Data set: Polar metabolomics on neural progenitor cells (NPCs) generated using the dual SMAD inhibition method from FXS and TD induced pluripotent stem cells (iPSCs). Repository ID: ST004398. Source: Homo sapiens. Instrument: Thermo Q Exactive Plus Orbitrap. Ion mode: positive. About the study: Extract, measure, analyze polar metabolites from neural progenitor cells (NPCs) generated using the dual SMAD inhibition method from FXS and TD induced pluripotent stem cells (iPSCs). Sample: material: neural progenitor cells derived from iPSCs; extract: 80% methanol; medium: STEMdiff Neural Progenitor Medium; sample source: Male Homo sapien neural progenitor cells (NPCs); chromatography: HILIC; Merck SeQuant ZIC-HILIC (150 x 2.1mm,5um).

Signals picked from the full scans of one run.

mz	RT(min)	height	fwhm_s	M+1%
74.097	5.61	2.7e6	14	-
953.401	5.61	1.9e6	15	47
239.116	5.64	4.2e6	17	13
477.240	5.64	1.6e6	18	-
239.143	5.64	1.4e6	17	-
239.129	5.64	1.3e6	11	-
240.911	5.64	9.3e5	7	-
239.086	5.66	1.6e6	20	-
237.321	5.66	9.0e5	10	-
118.086	5.68	1.1e7	10	7
150.058	5.68	8.8e6	6	-
450.193	5.68	1.5e6	27	23
285.167	5.71	1.2e6	27	-
975.382	5.73	1.6e6	25	-
239.133	5.73	8.0e5	24	-
737.285	5.75	5.7e6	27	34
388.156	5.75	2.5e6	11	17
150.058	5.78	1.3e7	10	6
499.186	5.78	8.3e6	18	19
133.032	5.78	3.9e6	13	-
88.076	5.78	2.2e6	15	-
515.161	5.78	1.3e6	14	23
248.149	5.78	9.0e5	13	11
342.169	5.78	8.4e5	35	-
443.195	5.80	1.1e6	13	25
104.053	5.80	1.1e6	13	-
118.086	5.82	4.5e6	7	-
188.070	5.82	2.3e6	17	13
205.097	5.82	2.3e6	17	13
189.087	5.85	2.8e6	14	9
327.206	5.85	2.5e6	18	-
130.050	5.85	1.9e6	13	-
261.088	5.87	1.3e7	18	9
277.062	5.87	4.2e6	20	9
130.159	5.87	2.5e6	118	-
88.076	5.89	2.5e6	7	-
283.069	5.89	9.9e5	24	-
148.060	5.94	9.9e5	14	-
73.077	5.99	3.2e6	6	-
104.107	5.99	1.4e6	6	-
107.061	5.99	1.4e6	6	-
111.092	5.99	1.2e6	6	-
112.087	5.99	1.1e6	147	-
101.108	5.99	9.1e5	6	-
74.061	5.99	6.8e5	16	-
72.081	6.01	1.4e6	7	-
112.051	6.01	1.0e6	14	-
74.097	6.08	4.1e6	20	6
88.076	6.11	2.4e6	40	-
194.048	6.23	2.9e6	24	6
72.081	6.25	3.0e6	14	-
282.119	6.25	1.0e6	17	14
100.112	6.35	9.0e5	149	-
189.123	6.37	1.2e7	16	9
72.081	6.37	1.2e7	7	-
127.050	6.37	4.7e6	14	6
104.071	6.37	1.2e6	51	5
166.072	6.37	1.1e6	14	8
81.045	6.37	8.9e5	17	-
118.086	6.42	3.1e7	11	6
72.081	6.44	1.2e7	10	5
88.076	6.56	2.2e6	13	-
70.066	6.58	5.6e6	6	-
116.071	6.61	5.1e8	7	6
87.045	6.61	1.4e6	132	-
160.034	6.61	1.3e6	14	-
354.169	6.61	9.6e5	18	18
117.068	6.63	2.0e6	16	9
71.069	6.63	1.5e6	13	-
70.066	6.66	5.9e6	10	-
116.076	6.66	3.2e6	10	12
86.097	6.66	1.6e6	17	-
116.075	6.68	3.9e6	13	10
116.057	6.68	9.3e5	11	-
116.079	6.68	8.8e5	7	-
116.061	6.68	7.0e5	8	-
116.074	6.70	3.2e6	14	12
234.077	6.70	1.3e6	83	10
157.097	6.70	1.2e6	16	9
116.084	6.70	1.2e6	8	-
116.111	6.70	6.8e5	8	-
250.051	6.75	7.0e5	24	-
130.159	6.77	2.2e6	63	-
113.108	6.77	1.5e6	26	-
144.982	6.77	1.3e6	9	-
182.081	6.80	1.8e7	14	10
136.076	6.80	3.9e6	14	9
165.055	6.80	3.7e6	10	11
123.044	6.80	1.4e6	14	9
226.045	6.80	1.1e6	16	-
119.049	6.80	8.1e5	13	-
74.097	6.84	3.5e6	21	-
113.108	6.84	1.1e6	16	-
122.081	6.87	2.0e6	6	-
86.097	6.92	2.4e6	6	6
97.076	6.92	8.1e5	41	-
87.045	6.96	2.3e6	20	-
123.040	6.96	1.1e6	93	12
100.112	6.96	8.9e5	7	-
74.097	6.99	3.2e6	6	-
104.071	6.99	1.5e6	16	6
86.097	6.99	1.0e6	9	-
128.954	6.99	7.0e5	16	-
122.081	7.01	9.2e6	14	4
162.112	7.06	5.2e7	13	8
87.045	7.06	2.8e6	10	5
146.117	7.08	2.2e7	16	8
74.097	7.11	3.5e6	46	-
72.081	7.11	2.3e6	53	-
88.076	7.15	2.5e6	63	-
131.118	7.15	1.1e6	29	-
203.052	7.15	8.6e5	14	-
173.092	7.18	1.7e6	13	7
86.097	7.27	1.5e6	10	-
166.053	7.32	1.1e6	13	7
123.055	7.34	3.6e6	113	-
147.022	7.34	3.2e6	16	5
205.068	7.37	3.6e6	9	8
344.091	7.37	8.4e5	9	14
269.039	7.37	7.9e5	9	-
259.092	7.39	2.0e6	9	12
255.101	7.39	6.8e5	9	10
247.057	7.42	3.3e6	11	7
212.095	7.44	1.9e7	33	-
304.086	7.44	1.3e6	10	5
287.060	7.44	1.0e6	10	-
214.091	7.44	8.9e5	33	7
254.069	7.44	8.3e5	10	10
183.086	7.46	1.2e6	16	-
322.106	7.51	9.5e5	10	11
247.140	7.61	2.7e6	11	10
223.074	7.61	6.8e5	11	-
274.092	7.63	1.6e6	14	11
178.071	7.65	3.8e6	13	6
444.056	7.65	8.2e5	13	-
713.066	7.68	2.3e6	11	8
711.069	7.68	1.9e6	13	7
338.050	7.68	1.7e6	13	-
340.047	7.68	1.4e6	13	-
446.053	7.68	1.0e6	13	-
717.060	7.68	1.0e6	13	6
336.053	7.68	8.4e5	13	-
499.056	7.68	7.6e5	11	-
709.072	7.70	9.3e5	11	-
302.070	7.75	2.7e6	9	5
310.113	7.75	1.3e6	9	12
198.097	7.75	8.9e5	4	-
380.111	7.75	7.5e5	9	12
120.066	7.77	7.0e7	10	5
102.055	7.77	1.3e7	10	4
213.098	7.77	1.7e6	36	-
203.052	7.77	1.6e6	6	-
239.139	7.77	1.1e6	47	16
307.026	7.77	9.4e5	7	-
144.065	7.77	8.6e5	13	-
164.029	7.80	2.0e6	11	-
263.073	7.80	1.7e6	8	-
195.080	7.80	1.4e6	13	-
113.108	7.80	1.3e6	57	-
219.134	7.80	8.4e5	10	-
74.061	7.82	8.7e6	11	4
251.123	7.82	2.6e6	11	9
234.077	7.82	1.3e6	18	-
335.094	7.82	7.3e5	10	-
132.071	7.84	4.1e6	11	-
129.066	7.84	3.9e6	4	-
74.097	7.84	3.6e6	10	-
217.061	7.84	1.9e6	8	-
132.069	7.87	1.3e6	14	-
132.066	7.87	1.3e6	16	-
106.086	7.87	7.7e5	18	-
132.081	7.89	6.1e6	11	-
263.146	7.89	3.0e6	11	7
132.086	7.89	1.2e6	10	-
132.027	7.89	8.4e5	13	-
90.055	7.91	3.6e7	7	-
133.074	7.91	9.9e6	8	5
114.066	7.91	4.6e6	8	6
131.342	7.91	1.0e6	13	-
132.817	7.91	1.0e6	13	-
132.077	7.94	8.9e8	13	0
133.080	7.94	4.0e7	13	2
280.092	7.94	7.4e6	11	9
104.107	7.94	1.9e6	14	-
336.087	7.94	1.3e6	11	-
258.110	7.96	1.1e8	11	9
83.061	7.96	6.0e6	6	-
296.066	7.96	1.2e6	11	-
284.106	7.96	1.1e6	11	-
362.083	7.98	1.0e6	14	-
129.066	8.01	7.3e7	11	5
72.081	8.01	2.3e6	14	-
84.045	8.01	1.6e6	6	-
90.055	8.03	4.6e7	8	4
83.061	8.03	6.5e6	6	6
217.129	8.03	9.2e5	11	-
178.071	8.05	3.7e6	10	7
309.129	8.05	3.1e6	10	16
101.071	8.05	1.1e6	6	-
88.076	8.08	2.5e6	23	-
